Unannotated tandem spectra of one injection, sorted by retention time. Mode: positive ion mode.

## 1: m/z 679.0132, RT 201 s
104.9923 11.48%, 186.9952 42.97%, 268.9985 100.00%

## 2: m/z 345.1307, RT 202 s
104.9925 14.51%, 123.0418 11.70%, 128.9532 1.88%, 137.0572 8.47%, 139.0731 2.94%, 155.0682 3.11%, 179.0678 2.98%, 180.8947 1.67%, 181.0235 2.59%, 181.0840 1.69%, 183.0630 2.62%, 195.0999 1.12%, 197.0784 12.19%, 199.0362 5.41%, 213.0522 23.00%, 213.1095 9.59%, 255.1194 2.88%, 262.9817 9.28%, 271.0949 43.63%, 271.1515 6.56%, 285.1675 2.22%, 345.1296 100.00%

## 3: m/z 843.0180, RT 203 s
102.8665 6.66%, 103.0388 18.31%, 162.9992 8.38%, 186.9952 30.88%, 226.9968 7.58%, 240.0721 8.49%, 268.9985 100.00%, 353.0428 8.78%, 441.8750 7.53%, 510.9851 7.68%, 563.5058 7.86%

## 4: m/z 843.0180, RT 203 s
280.2471 6.09%, 396.4539 9.19%, 515.1208 32.69%, 570.4097 7.07%, 597.1382 14.29%, 641.6102 8.33%, 655.3804 11.05%, 657.7578 22.42%, 661.4646 6.86%, 662.5741 6.74%, 677.2426 6.38%, 679.1975 69.78%, 681.1254 6.21%, 761.2869 100.00%, 767.5704 10.65%, 783.3126 12.26%, 799.2096 17.98%, 805.0612 18.85%, 813.4015 12.47%, 814.1598 12.15%, 825.6986 73.39%, 826.7557 38.13%

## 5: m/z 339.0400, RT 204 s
106.9123 2.83%, 123.0421 2.57%, 140.1434 3.88%, 164.9212 3.20%, 175.0341 100.00%, 195.0988 2.20%, 209.0785 9.35%, 217.0809 8.24%, 251.1244 3.57%, 257.0739 12.81%, 265.1044 6.90%, 281.0999 8.31%, 315.6791 2.03%

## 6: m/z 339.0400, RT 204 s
165.1681 6.88%, 175.1759 11.65%, 191.1863 4.84%, 193.2358 4.61%, 195.2416 2.98%, 205.1084 2.55%, 209.2326 14.44%, 216.9452 3.49%, 225.1962 7.54%, 240.8950 3.33%, 251.2655 11.85%, 257.1246 100.00%, 257.9213 4.65%, 265.3194 10.11%, 267.1450 5.93%, 279.2809 17.31%, 281.2616 9.93%, 295.1373 4.43%, 297.1775 2.54%, 307.2678 8.92%, 309.3672 2.46%, 321.2701 86.38%

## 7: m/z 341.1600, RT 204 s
123.0422 2.25%, 128.9535 3.04%, 137.0572 6.98%, 140.1432 3.95%, 175.0336 2.28%, 177.0500 1.02%, 179.1039 2.28%, 181.0832 2.81%, 183.0626 6.91%, 189.0495 1.26%, 191.0665 1.46%, 193.0850 1.07%, 193.1198 6.98%, 207.0995 2.93%, 209.0782 25.93%, 235.1301 2.25%, 253.1041 1.84%, 253.1419 0.97%, 259.0913 2.76%, 267.1199 33.13%, 281.1365 2.25%, 341.1581 100.00%

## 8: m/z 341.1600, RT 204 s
137.1535 19.25%, 175.1934 6.00%, 181.1145 9.42%, 183.1747 7.39%, 193.1858 37.92%, 193.8027 3.44%, 209.1772 100.00%, 209.9661 5.36%, 211.0405 2.65%, 223.2427 7.40%, 235.2404 18.26%, 245.2304 5.76%, 253.2717 15.83%, 259.3170 8.77%, 263.2922 5.75%, 265.3175 4.44%, 267.2336 81.69%, 268.0443 7.22%, 280.2331 2.65%, 281.3470 22.69%, 283.3219 7.03%, 323.2861 18.10%

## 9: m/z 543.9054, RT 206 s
171.1801 15.93%, 251.2960 15.65%, 267.0994 11.69%, 349.3177 25.91%, 351.3509 14.70%, 375.2269 14.49%, 383.3022 23.33%, 395.3306 13.43%, 411.3440 20.50%, 437.4456 12.30%, 455.4388 46.58%, 456.4065 17.63%, 482.6769 17.40%, 485.3446 13.27%, 499.4445 86.58%, 500.3152 19.63%, 512.1899 16.04%, 525.3625 29.20%, 526.4055 81.07%, 527.2782 100.00%, 535.4552 23.21%, 536.0681 25.74%

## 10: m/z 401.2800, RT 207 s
123.0418 35.36%, 128.9530 26.28%, 133.0854 41.24%, 137.0566 44.09%, 181.0838 79.03%, 183.0631 35.87%, 195.0984 75.64%, 197.0786 50.51%, 211.0934 34.53%, 213.0527 27.72%, 253.1039 34.11%, 253.1399 57.54%, 255.1198 35.45%, 269.0759 22.06%, 269.1357 100.00%, 271.0944 45.81%, 313.1619 78.13%, 327.1189 76.85%, 327.1788 62.92%, 341.1922 78.84%, 383.3298 51.18%, 401.2753 34.62%

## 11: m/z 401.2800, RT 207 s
153.0405 7.85%, 181.2081 16.89%, 195.2001 19.96%, 197.1771 12.67%, 211.1626 16.42%, 213.1996 17.74%, 253.2275 38.18%, 255.2501 7.70%, 257.3101 8.57%, 269.2238 54.88%, 271.1969 24.71%, 283.2563 11.11%, 295.3021 7.05%, 313.3186 41.55%, 314.3802 9.59%, 327.2631 66.60%, 341.3685 37.79%, 343.3940 7.17%, 355.4077 7.74%, 383.4096 82.42%, 384.4425 8.14%, 392.9834 100.00%

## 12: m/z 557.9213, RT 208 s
469.4959 2.37%, 499.4529 2.26%, 523.5394 10.28%, 526.0750 100.00%, 527.1128 4.06%, 528.0547 2.63%, 539.4265 3.42%, 540.3137 8.87%, 541.5468 13.07%, 543.9938 6.27%, 546.4431 2.01%, 549.2475 4.20%

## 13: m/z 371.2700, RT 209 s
109.1292 4.52%, 129.0545 4.61%, 133.0858 18.57%, 171.1492 100.00%, 180.8941 11.16%, 191.0397 4.80%, 195.0369 7.84%, 209.0786 7.87%, 213.0233 4.97%, 223.0265 12.09%, 239.0662 4.38%, 241.0380 27.66%, 269.2626 5.55%, 283.1130 6.57%, 285.0085 11.47%, 355.0702 14.66%, 355.6678 5.67%

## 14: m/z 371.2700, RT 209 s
171.1754 100.00%, 171.7924 10.84%, 177.1622 2.32%, 241.2838 2.01%, 253.2334 2.49%, 283.2348 3.47%, 297.3090 4.01%, 327.2988 3.81%, 328.2864 2.33%, 353.4113 8.00%, 355.2592 25.46%

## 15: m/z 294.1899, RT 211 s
83.1084 4.88%, 121.0182 7.88%, 139.1610 2.82%, 194.1252 17.74%, 204.2450 5.26%, 218.1408 4.21%, 221.9219 3.54%, 231.1749 90.33%, 234.2276 23.51%, 235.2991 4.92%, 251.1981 5.29%, 252.2452 6.59%, 258.2689 3.06%, 276.2764 100.00%, 277.1967 28.42%

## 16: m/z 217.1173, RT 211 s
86.0860 4.06%, 97.1340 4.10%, 98.1079 100.00%, 99.1389 6.49%, 113.0652 51.37%, 127.1609 2.65%, 138.1507 50.15%, 152.1304 10.89%, 156.1084 67.14%, 170.2135 4.47%, 172.2152 35.50%, 173.2151 4.32%, 183.1569 5.25%, 187.0560 49.27%, 188.8192 2.34%, 199.2428 64.36%, 200.2383 4.74%

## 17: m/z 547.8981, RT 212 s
171.2069 18.62%, 209.0283 13.51%, 211.2408 11.32%, 341.2879 21.61%, 381.4523 13.57%, 399.2946 16.36%, 401.1731 10.98%, 415.4189 20.30%, 445.8568 11.47%, 455.4499 15.09%, 466.3708 12.10%, 473.4947 17.26%, 485.4655 10.86%, 487.6650 11.07%, 490.4194 15.94%, 502.4853 20.70%, 503.5175 23.85%, 504.2876 12.15%, 529.5713 42.43%, 530.7130 100.00%, 531.5372 85.16%, 538.7371 14.43%

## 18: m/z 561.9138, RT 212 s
416.4781 6.16%, 446.4532 5.57%, 458.7740 6.66%, 463.3651 5.99%, 464.2989 7.92%, 473.3934 6.81%, 476.3508 6.12%, 480.1155 5.94%, 483.5286 6.33%, 499.5696 7.90%, 502.1362 7.86%, 517.3265 6.00%, 518.4204 10.28%, 527.5016 8.14%, 529.5725 7.49%, 530.2027 100.00%, 531.2723 7.05%, 543.0009 7.87%, 543.8838 33.01%, 544.5428 51.76%, 545.4677 22.89%, 552.9052 14.56%

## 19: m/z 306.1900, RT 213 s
82.9955 2.83%, 115.0036 16.25%, 134.1423 4.93%, 143.1803 3.43%, 150.0808 6.17%, 151.0955 3.20%, 159.1417 6.38%, 164.0338 3.71%, 183.9374 4.88%, 185.2313 4.14%, 204.1176 2.87%, 209.1354 3.96%, 215.2082 38.31%, 217.2178 5.00%, 230.8906 13.62%, 233.0366 4.61%, 243.1696 16.42%, 244.1280 14.98%, 262.2142 3.14%, 270.2798 3.60%, 274.2287 3.78%, 288.2593 100.00%

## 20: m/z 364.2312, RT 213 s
97.1337 7.64%, 99.1234 3.49%, 101.1403 3.62%, 115.1518 5.83%, 123.1461 7.81%, 125.1503 2.82%, 155.1373 8.23%, 157.1302 4.96%, 169.1354 7.51%, 183.2257 9.04%, 203.1280 2.27%, 243.2497 2.61%, 247.2580 2.48%, 248.2885 8.18%, 250.1296 5.56%, 267.3081 8.83%, 283.2523 2.76%, 290.3143 12.48%, 301.2097 100.00%, 302.1317 4.19%, 346.2839 67.53%, 347.2279 8.95%

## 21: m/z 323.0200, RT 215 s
108.9931 4.63%, 128.1648 4.52%, 159.0191 3.64%, 179.2334 12.16%, 187.9815 3.70%, 204.7652 9.01%, 222.1414 4.71%, 224.2120 3.88%, 233.1172 9.39%, 237.2679 8.05%, 247.2555 7.47%, 261.3248 4.84%, 263.3152 25.61%, 266.2222 5.37%, 267.7605 4.82%, 281.1485 4.09%, 288.1496 12.64%, 295.3705 5.27%, 301.8248 6.74%, 305.3226 100.00%, 306.2145 23.38%, 307.2711 8.47%

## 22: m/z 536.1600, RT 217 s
149.0449 37.77%, 167.0554 14.90%, 221.0840 9.28%, 223.0636 9.26%, 239.0949 5.39%, 281.0511 54.74%, 297.0820 3.04%, 299.0617 100.00%, 341.0175 7.44%, 344.9760 11.13%, 359.0285 13.71%, 415.0364 54.98%, 503.1068 11.61%

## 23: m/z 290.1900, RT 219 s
161.1583 3.48%, 167.0927 2.46%, 169.1938 10.06%, 171.1426 5.03%, 177.1060 2.71%, 181.9378 3.88%, 192.0970 5.15%, 211.1187 3.62%, 218.9916 2.02%, 227.2108 12.16%, 237.2442 3.52%, 245.2645 17.33%, 246.1301 5.85%, 248.1749 5.36%, 255.2350 7.17%, 262.1690 2.34%, 272.3312 37.06%, 273.2309 100.00%, 274.0074 5.15%

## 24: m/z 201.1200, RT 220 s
81.0347 2.04%, 84.0894 2.28%, 90.0889 2.65%, 103.0048 2.83%, 111.1424 9.36%, 114.1538 10.29%, 123.0156 3.67%, 147.1759 2.49%, 157.2041 2.13%, 171.1580 72.56%, 183.1706 100.00%

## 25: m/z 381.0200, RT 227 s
140.1153 7.66%, 165.0101 5.46%, 199.2134 3.33%, 223.2160 2.92%, 246.2870 2.94%, 251.2101 5.69%, 261.1841 2.70%, 281.3309 2.83%, 289.3312 3.00%, 307.2750 3.14%, 317.3596 4.63%, 318.3041 3.68%, 319.2625 3.24%, 321.2093 11.39%, 335.3960 6.10%, 337.3547 6.99%, 353.4089 6.08%, 362.4162 16.82%, 363.2700 100.00%, 364.2982 21.72%, 371.3225 3.63%, 372.3484 2.88%

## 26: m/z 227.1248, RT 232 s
151.1001 100.00%, 154.1801 6.98%, 169.1730 84.47%, 170.1612 4.02%, 195.1743 37.92%, 195.7792 5.18%, 197.2408 12.63%

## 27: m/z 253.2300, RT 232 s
89.1055 13.61%, 103.1003 78.47%, 115.1506 5.63%, 133.1557 19.73%, 140.9680 3.45%, 147.1129 18.98%, 151.0458 7.82%, 152.1444 3.35%, 156.1789 4.48%, 175.1845 4.49%, 177.1979 29.27%, 177.9346 3.29%, 179.1495 6.56%, 183.1760 87.74%, 193.1128 8.28%, 195.2296 16.37%, 207.2320 6.35%, 209.2244 4.50%, 217.2381 7.18%, 221.2545 19.41%, 235.2444 100.00%, 236.2888 53.66%

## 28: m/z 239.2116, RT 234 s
123.1450 8.80%, 133.0744 100.00%, 140.1190 16.72%, 151.1416 13.23%, 166.1539 10.03%, 177.2029 35.91%, 195.2238 13.49%, 203.2598 2.49%, 221.2451 53.61%

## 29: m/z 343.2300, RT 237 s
143.1867 100.00%, 181.1611 4.66%, 183.1865 2.99%, 211.2024 17.85%, 255.2459 5.82%, 265.2058 2.18%, 267.3016 2.40%, 269.3269 8.59%, 283.3394 10.46%, 311.2592 3.96%, 313.3774 4.10%, 325.3641 15.59%

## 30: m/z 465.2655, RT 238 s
223.2212 2.90%, 251.2714 6.79%, 265.2812 4.12%, 271.3257 3.73%, 407.4678 2.56%, 421.3598 2.96%, 433.4464 4.54%, 446.7237 3.30%, 447.4577 14.23%, 448.5219 7.82%, 456.8577 100.00%, 457.5259 15.14%, 459.0219 8.41%

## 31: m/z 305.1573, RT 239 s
118.1340 35.87%, 130.1010 9.38%, 132.1538 90.02%, 137.8802 8.14%, 148.1366 6.98%, 160.2067 17.76%, 161.8379 9.95%, 173.0392 7.04%, 174.2216 100.00%, 195.2405 8.08%, 201.2212 12.11%, 203.2401 10.84%, 208.8793 8.44%, 218.2088 14.27%, 219.2296 30.73%, 220.1200 6.85%, 221.2570 14.48%, 234.0884 21.50%, 245.3114 19.33%

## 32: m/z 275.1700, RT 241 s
73.9619 10.89%, 79.9897 9.02%, 106.0229 6.53%, 154.1861 10.82%, 157.2035 8.29%, 174.1239 6.45%, 180.1793 6.49%, 193.2144 7.03%, 198.9404 30.18%, 199.7677 6.95%, 202.2096 8.81%, 203.2515 11.56%, 207.2629 7.10%, 230.2744 10.83%, 240.3029 100.00%, 243.2597 7.57%

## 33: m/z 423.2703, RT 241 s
133.0857 4.32%, 139.0592 2.77%, 139.0685 2.54%, 140.1436 11.90%, 150.9990 2.82%, 151.0721 8.81%, 183.0991 5.61%, 191.0039 2.59%, 223.1051 100.00%, 232.1799 2.95%, 245.8666 2.43%, 363.2138 2.46%, 380.8499 3.15%, 406.8011 2.92%

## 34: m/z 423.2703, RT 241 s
156.1948 3.07%, 181.1681 2.97%, 207.2045 3.31%, 223.2646 100.00%, 235.2765 4.22%, 236.9073 5.69%, 241.2622 3.88%, 290.2495 3.68%, 292.3440 4.43%, 322.2751 2.63%, 329.3872 4.34%, 334.8176 2.70%, 349.3958 9.80%, 359.2040 7.94%, 365.3764 15.08%, 372.0671 2.39%, 379.4507 2.72%, 390.4471 6.43%, 393.4294 10.64%, 404.7217 6.12%, 406.4430 9.61%, 414.8173 94.64%

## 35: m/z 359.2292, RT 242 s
123.0340 4.80%, 137.1187 3.16%, 143.1241 100.00%, 211.2147 8.46%, 213.1071 2.67%, 227.1298 2.18%, 255.2292 13.15%, 269.2833 2.26%, 271.2160 17.92%, 285.2441 14.47%, 299.3086 3.53%, 301.3007 3.78%, 313.2614 2.57%, 329.3282 3.45%, 340.7440 2.39%, 341.3816 15.56%, 342.3411 11.39%

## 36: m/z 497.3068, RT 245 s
151.0726 36.99%, 163.0726 13.46%, 165.0881 32.74%, 186.0577 2.51%, 195.0985 100.00%, 197.1142 2.84%, 209.1126 2.22%, 227.1247 8.80%, 239.1249 14.71%, 241.1417 3.70%, 271.1512 9.11%, 365.1957 2.31%

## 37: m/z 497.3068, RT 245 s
151.1502 2.36%, 165.1612 2.47%, 195.1409 18.20%, 227.2478 3.80%, 239.2361 20.31%, 253.2934 3.68%, 271.2600 28.64%, 281.2498 11.18%, 315.2810 16.81%, 365.3546 3.63%, 403.4192 4.92%, 421.3343 23.71%, 423.3162 3.61%, 433.4516 6.32%, 437.4952 4.20%, 439.4425 19.51%, 464.2575 3.11%, 465.3889 100.00%, 478.7802 3.33%, 479.5565 12.02%, 488.2884 5.77%, 489.0665 2.91%

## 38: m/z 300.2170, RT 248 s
131.0215 7.67%, 139.1363 8.20%, 140.1733 26.32%, 142.0158 7.03%, 153.0337 6.54%, 157.2006 6.94%, 168.1486 10.77%, 181.1972 15.52%, 199.2047 9.95%, 200.1375 5.87%, 215.0271 4.64%, 222.1284 6.28%, 222.9289 4.70%, 228.2323 9.09%, 236.2922 7.82%, 242.2207 6.95%, 244.2848 5.64%, 255.2127 77.49%, 268.2996 33.15%, 269.1467 7.69%, 283.2995 100.00%, 285.2864 46.19%

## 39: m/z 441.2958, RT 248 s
123.0417 34.61%, 140.1435 90.73%, 178.0941 23.17%, 181.0829 30.18%, 183.0611 35.92%, 187.1436 61.53%, 193.0836 24.53%, 195.0988 45.23%, 251.1255 26.58%, 267.1213 34.56%, 293.1348 43.92%, 295.1518 31.89%, 309.1305 89.20%, 309.1669 88.38%, 343.0580 23.01%, 348.9411 23.76%, 353.1943 64.29%, 367.1962 100.00%, 381.2176 54.48%, 383.1985 24.77%, 391.4491 20.30%, 399.2825 22.80%

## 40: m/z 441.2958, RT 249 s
187.2015 100.00%, 251.2534 2.56%, 283.3350 2.61%, 293.2936 2.26%, 295.3405 2.79%, 309.2900 10.06%, 323.3619 4.30%, 353.3102 5.96%, 367.3171 10.84%, 381.3856 10.79%, 383.4355 3.89%, 409.3625 4.59%, 423.4734 7.41%

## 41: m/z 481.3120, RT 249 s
123.1649 14.53%, 157.0499 42.53%, 181.2163 11.18%, 215.2295 15.48%, 239.2326 17.86%, 265.3077 21.67%, 295.3654 10.93%, 335.3629 11.22%, 363.4387 7.41%, 369.3931 99.95%, 387.2875 48.05%, 387.8975 7.54%, 405.3848 100.00%, 407.4649 9.40%, 421.4247 17.58%, 423.4753 43.63%, 437.7179 11.07%, 449.4230 7.62%, 462.3369 9.67%, 463.4996 85.69%, 464.4695 6.67%, 472.9395 71.14%

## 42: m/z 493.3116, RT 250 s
123.0416 17.63%, 151.0724 36.13%, 165.0873 20.66%, 181.0833 11.31%, 187.1439 37.68%, 192.0985 13.49%, 194.0796 14.45%, 195.0987 100.00%, 206.0785 14.68%, 207.0982 12.95%, 227.1252 15.09%, 238.1061 13.55%, 239.0999 39.47%, 239.1249 32.97%, 255.1194 26.74%, 271.0946 10.59%, 271.1522 10.59%, 285.1677 10.61%, 287.1481 18.72%, 301.1622 12.41%, 329.1581 20.18%, 461.2292 10.54%

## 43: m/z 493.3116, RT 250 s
187.1910 87.35%, 195.1834 9.11%, 213.0877 6.65%, 239.1489 100.00%, 255.0709 5.17%, 267.2798 9.19%, 269.1697 6.16%, 271.2679 7.61%, 277.2865 10.61%, 279.3150 5.54%, 287.2579 7.50%, 329.2873 6.02%, 345.3150 6.39%, 399.3858 10.11%, 417.4038 17.66%, 419.3498 18.69%, 429.4125 6.64%, 435.4756 7.34%, 461.3450 74.22%, 464.4451 21.61%, 475.4588 25.73%, 476.5012 5.19%

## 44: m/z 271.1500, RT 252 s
101.0598 2.46%, 113.0598 5.65%, 139.0732 3.36%, 140.1432 2.94%, 156.1383 44.56%, 163.0726 71.09%, 181.1777 3.15%, 195.0987 100.00%, 197.0786 5.81%, 241.1407 4.47%, 254.2309 3.57%, 271.1480 22.61%

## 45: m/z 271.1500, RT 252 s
113.0722 9.37%, 156.1791 79.15%, 156.9059 2.76%, 171.0850 6.51%, 195.1781 100.00%, 225.2383 3.88%, 239.1870 7.11%, 253.3047 18.84%, 254.2780 10.10%

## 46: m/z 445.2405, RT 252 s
123.0128 7.81%, 137.0349 12.25%, 139.0877 5.11%, 181.0925 32.30%, 183.0885 10.59%, 187.1628 5.67%, 195.1433 65.48%, 197.1393 4.65%, 237.1843 13.13%, 239.1553 17.21%, 253.1989 68.60%, 255.1746 9.40%, 295.2647 4.93%, 297.2373 5.91%, 311.2931 31.88%, 313.2445 48.51%, 353.2978 6.67%, 371.2847 100.00%, 385.2952 6.67%, 427.3753 10.22%, 428.3558 4.61%, 429.2082 29.49%

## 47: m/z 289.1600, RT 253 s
116.8870 36.30%, 122.8783 32.45%, 140.1433 100.00%, 183.0293 34.12%, 184.1688 66.35%, 187.0227 32.23%, 190.9613 35.55%, 202.1804 64.17%

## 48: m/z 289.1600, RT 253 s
102.1401 4.53%, 145.1879 4.50%, 149.1125 6.40%, 156.1381 11.08%, 169.1182 3.36%, 171.1454 5.53%, 189.1864 6.89%, 213.2018 4.86%, 215.2135 14.53%, 219.2043 3.63%, 225.1660 4.36%, 226.2027 3.80%, 229.1904 6.96%, 232.2050 6.73%, 233.2956 7.65%, 241.2281 4.41%, 242.2390 11.14%, 244.2783 7.10%, 254.2721 7.63%, 261.2906 7.14%, 271.2514 49.80%, 272.2072 100.00%

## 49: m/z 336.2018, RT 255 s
99.0955 9.19%, 115.1129 42.68%, 123.1391 82.08%, 125.1492 4.16%, 137.0728 5.21%, 141.1347 25.17%, 143.0963 6.49%, 155.1918 13.93%, 157.0998 5.68%, 169.1788 13.83%, 173.2114 7.62%, 201.1456 12.77%, 215.1728 15.48%, 243.0695 11.04%, 251.2656 12.72%, 261.1847 9.31%, 273.2667 6.43%, 291.2309 100.00%, 292.1530 3.95%, 301.2856 27.22%, 318.3292 44.68%, 319.2549 63.87%

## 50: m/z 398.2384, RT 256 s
140.1743 8.76%, 177.1533 4.65%, 239.1831 4.47%, 265.2068 9.36%, 266.2531 5.89%, 267.1903 7.83%, 279.1856 4.44%, 295.3294 9.68%, 313.3729 5.23%, 323.0290 4.13%, 329.1844 35.21%, 337.3654 5.45%, 338.4079 18.37%, 345.2614 5.48%, 351.3849 5.61%, 353.4054 12.65%, 362.2315 10.27%, 363.2282 100.00%, 366.3758 6.41%, 367.3635 6.60%, 380.3499 72.36%, 381.3903 19.86%

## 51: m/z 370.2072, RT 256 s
89.0858 4.72%, 133.1318 6.90%, 177.1532 16.06%, 221.1919 6.37%, 265.2271 20.97%, 353.3355 100.00%

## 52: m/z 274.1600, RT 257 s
101.0597 13.58%, 109.0646 5.52%, 111.0439 15.73%, 111.0804 31.61%, 113.0597 40.81%, 142.8591 2.01%, 147.1163 3.70%, 151.1117 4.93%, 165.1274 6.90%, 169.1220 12.09%, 175.1116 6.28%, 183.1380 5.67%, 193.1218 59.42%, 203.1061 6.99%, 211.1324 43.60%, 221.1169 51.01%, 239.1272 100.00%, 257.1378 23.16%, 261.1944 2.26%

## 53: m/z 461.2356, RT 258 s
123.0416 24.44%, 137.0572 23.32%, 138.0652 7.00%, 139.0730 5.65%, 181.0834 37.94%, 183.0626 15.49%, 195.0989 54.25%, 197.0781 14.88%, 209.1144 8.12%, 237.1458 8.54%, 239.1252 7.18%, 253.1407 13.57%, 255.1201 100.00%, 269.1357 38.01%, 271.1517 8.98%, 313.1623 15.06%, 329.1584 30.18%, 329.1889 18.91%, 387.2049 25.46%, 401.2510 22.60%, 429.2093 5.06%, 461.2345 92.82%

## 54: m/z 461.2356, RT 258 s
123.0873 7.03%, 137.1523 11.91%, 181.2238 16.75%, 183.1664 5.80%, 195.2289 39.97%, 197.2435 7.81%, 209.2256 12.28%, 237.2593 12.26%, 239.2646 7.23%, 253.2619 9.84%, 255.2619 81.98%, 269.2719 35.38%, 271.2988 8.36%, 313.3393 19.41%, 327.3410 8.90%, 329.3673 55.18%, 369.3902 9.12%, 387.3902 100.00%, 401.4397 38.92%, 427.5117 4.78%, 429.4335 10.04%, 443.4821 12.56%

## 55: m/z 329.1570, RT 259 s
95.0465 1.09%, 123.0416 11.40%, 125.0208 2.72%, 136.0497 1.08%, 137.0572 16.78%, 138.0651 3.69%, 165.0518 2.19%, 181.0835 9.86%, 183.0625 19.38%, 195.0988 6.62%, 197.0573 1.04%, 197.0781 14.37%, 197.1147 3.85%, 237.1104 1.14%, 239.0887 2.73%, 255.1201 44.04%, 255.1598 1.54%, 329.1571 100.00%

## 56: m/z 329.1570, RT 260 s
123.0553 13.31%, 125.1277 2.20%, 137.1206 40.89%, 138.0666 3.82%, 165.1007 3.75%, 183.1436 30.40%, 195.2164 16.52%, 196.2025 2.37%, 198.2179 2.34%, 239.1056 5.35%, 255.2971 100.00%, 269.3001 4.88%, 271.2557 5.11%, 297.3260 3.71%, 312.3428 3.48%

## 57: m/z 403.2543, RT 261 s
96.0807 3.00%, 112.0995 7.10%, 114.0913 8.83%, 123.0416 22.42%, 137.0571 14.17%, 139.0728 5.01%, 154.1223 7.37%, 181.0833 9.91%, 183.0625 11.27%, 187.1437 100.00%, 195.0988 9.62%, 197.0780 23.00%, 197.1145 7.54%, 211.0937 7.72%, 211.1302 3.74%, 213.1091 7.45%, 255.1198 35.13%, 271.0962 9.86%, 271.1514 11.96%, 329.1588 10.63%, 329.1885 6.17%, 343.2092 4.79%

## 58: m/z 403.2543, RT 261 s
123.1384 3.96%, 137.1454 5.36%, 154.1921 2.60%, 187.2198 100.00%, 187.8734 10.66%, 195.1743 6.64%, 197.2311 14.83%, 211.2018 8.95%, 213.2462 3.83%, 237.2699 2.33%, 255.2388 26.44%, 256.2452 2.83%, 269.3149 5.06%, 271.2787 24.84%, 271.9643 2.04%, 313.3326 2.50%, 329.3583 45.51%, 343.4180 11.45%, 345.3939 2.40%, 373.3863 2.08%, 385.4743 7.18%

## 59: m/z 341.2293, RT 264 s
183.1948 2.02%, 193.2107 3.16%, 195.2377 44.38%, 209.1802 8.12%, 241.3067 2.98%, 267.2815 3.84%, 271.2345 100.00%, 271.8812 10.69%, 277.3114 11.05%, 281.3222 3.41%, 309.3367 5.80%, 323.3624 10.85%

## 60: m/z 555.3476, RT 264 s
123.1296 20.78%, 154.9856 8.78%, 157.0153 14.65%, 213.1420 14.38%, 215.1980 24.32%, 349.4108 8.45%, 409.4107 27.32%, 423.3285 13.65%, 425.3164 14.84%, 427.4187 17.07%, 443.3773 23.67%, 461.3385 59.42%, 467.4329 10.08%, 479.3994 100.00%, 481.3578 17.42%, 495.4996 26.71%, 497.3379 59.08%, 523.4402 17.22%, 536.6801 13.62%, 537.4434 56.49%, 538.4123 12.95%, 546.5735 16.13%

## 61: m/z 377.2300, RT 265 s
96.9838 26.85%, 106.9112 47.08%, 109.0649 33.99%, 134.9763 28.53%, 140.1437 43.20%, 144.1018 100.00%, 302.1848 49.59%, 319.1462 29.88%

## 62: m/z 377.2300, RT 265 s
99.1281 9.33%, 135.9808 6.13%, 140.0461 11.96%, 165.1643 11.64%, 208.0354 6.01%, 228.1945 11.43%, 236.2733 7.71%, 251.3047 46.73%, 289.1820 10.16%, 301.3310 5.79%, 303.2848 9.41%, 307.3221 7.05%, 315.2604 6.80%, 317.3079 9.25%, 323.7601 5.79%, 331.8018 23.90%, 333.3839 5.84%, 336.6696 6.06%, 345.2552 13.37%, 359.3926 100.00%, 361.2325 5.37%, 368.8959 11.22%

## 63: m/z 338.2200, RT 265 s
97.0654 50.43%, 101.0312 33.23%, 102.0012 34.08%, 110.9935 39.60%, 112.8894 39.64%, 114.1467 34.29%, 116.0577 34.90%, 139.0894 31.78%, 140.1432 98.79%, 166.9325 29.68%, 167.0762 43.87%, 178.1635 37.18%, 193.8926 31.20%, 206.0842 36.38%, 209.1578 34.26%, 254.1133 100.00%, 280.1584 92.45%, 320.1794 56.41%

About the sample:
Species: Homo sapiens
Mass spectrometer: LTQ Orbitrap Velos
Study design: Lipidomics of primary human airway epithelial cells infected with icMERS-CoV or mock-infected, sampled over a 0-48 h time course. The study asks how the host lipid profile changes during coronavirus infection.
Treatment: icMERS-CoV infection
Time: 24 h
Material: primary human airway epithelial cells
Method: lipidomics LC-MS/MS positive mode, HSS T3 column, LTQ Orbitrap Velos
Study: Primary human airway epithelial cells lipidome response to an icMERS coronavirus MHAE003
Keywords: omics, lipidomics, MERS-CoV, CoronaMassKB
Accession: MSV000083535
